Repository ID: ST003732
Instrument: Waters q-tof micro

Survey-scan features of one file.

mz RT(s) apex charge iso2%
761.593 423 4.7e3 - -
636.665 423 2.1e3 - -
886.668 423 2.0e3 - -
771.637 423 1.8e3 - -
722.508 423 1.8e3 - -
734.577 424 2.8e3 1 -
906.852 424 2.8e3 1 26
717.602 424 4.2e3 - -
578.586 424 3.3e3 - -
806.708 424 2.7e3 1 -
812.624 424 1.4e3 - -
786.611 424 7.5e3 - -
779.690 424 5.3e3 1 27
792.707 424 4.6e3 1 25
600.571 424 1.8e3 1 -
712.646 424 7.8e3 1 -
733.574 424 4.8e3 - -
795.644 424 2.0e3 - -
1056.837 425 8.2e3 1 34
790.693 425 3.9e3 1 -
873.659 426 1.8e3 - -
811.623 426 3.0e3 - -
968.828 426 2.8e3 1 -
1004.802 426 2.1e3 - -
915.774 426 1.4e3 - -
967.818 427 3.5e3 - -
858.693 427 5.1e3 1 15
877.722 427 2.9e3 - -
833.684 427 8.0e3 1 20
941.785 427 4.2e3 1 -
891.733 427 3.0e3 - -
878.736 427 5.6e3 1 -
892.738 427 3.1e3 1 22
940.775 428 5.2e3 - -
914.758 428 5.0e3 1 25
721.508 428 3.0e3 - -
967.785 428 1.6e3 - -
952.775 428 1.6e3 - -
1080.837 428 1.4e3 1 -
1028.806 428 4.3e3 1 -
1082.851 428 1.8e3 - -
837.636 428 1.6e3 - -
678.677 429 1.1e4 1 15
716.632 429 6.1e3 1 20
736.730 429 5.3e3 1 18
866.737 429 2.0e3 - -
893.752 429 1.8e3 - -
913.679 429 1.7e3 - -
913.668 429 1.5e3 - -
764.664 429 1.4e3 - -
887.667 429 2.0e3 - -
867.726 429 1.6e3 - -
992.804 430 1.6e3 1 -
909.761 430 1.5e3 - -
1018.817 430 1.5e3 1 -
811.618 430 2.3e3 - -
861.642 430 2.1e3 - -
866.726 430 1.7e3 - -
1004.802 430 1.6e3 - -
186.224 430 1.4e3 - -
840.705 430 2.3e3 - -
845.660 430 1.6e3 1 -
301.141 430 1.5e3 - -
994.332 430 3.0e3 1 -
795.647 430 2.3e3 1 17
997.334 430 1.4e3 1 -
790.697 431 3.2e3 - -
840.722 431 2.8e3 - -
845.670 431 1.9e3 - -
449.274 431 1.7e3 1 62
817.707 431 1.4e3 - -
882.736 431 2.1e3 - -
940.768 431 1.5e3 - -
888.742 431 4.0e3 1 -
369.349 432 2.0e3 - -
892.739 432 1.8e3 - -
821.677 432 1.4e3 - -
918.756 432 2.2e3 1 -
548.472 432 1.8e3 - -
978.787 432 1.5e3 - -
631.467 432 1.4e3 - -
369.350 433 4.0e3 1 -
910.784 433 3.2e3 1 -
576.502 433 1.9e3 - -
937.784 433 1.4e3 1 -
894.745 433 1.4e3 - -
547.473 433 5.4e3 - -
109.102 433 1.7e3 - -
467.318 433 1.6e3 - -
667.617 433 1.6e3 1 -
577.425 433 1.6e3 - -
327.306 433 1.5e3 - -
455.318 433 1.5e3 - -
919.765 433 1.5e3 - -
575.504 433 6.8e3 1 -
603.441 433 2.3e3 1 -
671.502 433 1.5e3 - -
846.688 433 1.4e3 - -
783.642 433 1.4e3 - -
237.112 433 4.0e3 1 -
263.130 433 2.7e3 - -
778.690 433 2.6e3 1 -
177.164 433 2.3e3 1 -
163.149 433 2.1e3 - -
781.615 433 2.0e3 1 -
191.180 433 2.0e3 - -
399.251 433 1.7e3 - -
509.362 433 1.7e3 - -
731.612 433 1.7e3 - -
847.679 433 1.6e3 - -
259.244 433 1.6e3 - -
535.377 433 1.5e3 1 -
251.127 433 1.5e3 - -
441.298 433 1.5e3 1 -
936.779 434 2.7e3 - -
149.133 434 2.6e3 - -
601.519 434 2.2e3 1 -
753.682 434 2.0e3 1 -
1032.847 434 1.5e3 - -
843.719 434 1.5e3 1 -
331.190 434 1.5e3 - -
726.663 434 5.3e3 1 -
1030.827 434 4.0e3 1 -
231.210 434 1.6e3 - -
731.620 434 2.1e3 1 -
821.664 434 1.8e3 - -
752.679 434 3.5e3 - -
892.749 434 1.8e3 - -
757.633 434 1.4e3 - -
1030.818 434 3.3e3 1 -
816.710 435 5.5e3 1 13
664.457 435 3.5e3 - -
855.701 435 1.8e3 - -
175.150 435 1.6e3 - -
135.117 435 1.8e3 - -
1156.004 436 6.1e3 1 32
1056.831 436 2.6e3 1 -
584.539 436 2.5e3 - -
203.180 436 2.5e3 1 -
161.133 436 2.2e3 - -
1152.055 436 1.9e3 1 -
1004.804 436 9.2e3 1 -
589.498 436 2.4e3 1 -
285.259 436 2.2e3 - -
702.674 436 2.0e3 - -
147.117 436 1.7e3 - -
257.227 436 1.6e3 - -
326.379 436 1.4e3 - -
680.692 436 3.5e3 1 -
573.487 436 2.2e3 - -
863.685 437 3.3e3 - -
944.772 437 1.9e3 - -
742.653 437 1.6e3 - -
890.750 437 3.0e3 1 -
790.560 437 2.2e3 - -
895.762 437 1.8e3 - -
950.755 437 4.7e3 1 17
842.724 437 4.5e3 1 -
976.769 437 4.1e3 1 -
868.740 437 3.7e3 1 -
1002.787 438 1.8e3 1 -
985.544 438 1.4e3 - -
873.677 438 3.6e3 - -
874.696 438 2.2e3 - -
1009.829 438 1.4e3 - -
847.682 438 2.6e3 - -
869.741 438 2.8e3 - -
918.756 438 1.5e3 - -
978.786 439 2.3e3 1 -
821.662 439 1.6e3 - -
864.662 439 1.5e3 - -
750.698 439 1.9e3 1 -
883.748 439 1.5e3 - -
724.683 439 3.0e3 - -
729.636 439 2.3e3 1 -
837.637 439 2.0e3 1 -
816.709 439 3.2e3 - -
745.605 439 1.7e3 - -
874.703 439 1.5e3 - -
822.667 439 1.4e3 - -
1034.842 440 4.4e3 - -
575.500 440 3.0e3 - -
909.759 440 2.1e3 - -
915.679 440 2.0e3 - -
1054.811 440 1.5e3 1 -
873.681 440 1.5e3 - -
1058.853 440 8.8e3 1 27
922.779 440 1.5e3 - -
924.741 441 2.9e3 - -
950.758 441 2.6e3 - -
982.825 441 2.1e3 - -
899.716 441 2.3e3 - -
982.804 441 2.0e3 - -
992.734 441 1.7e3 - -
931.777 441 1.5e3 - -
798.679 441 2.4e3 - -
889.671 441 2.2e3 - -
935.775 441 1.4e3 - -
941.696 441 1.7e3 - -
873.703 441 1.7e3 - -
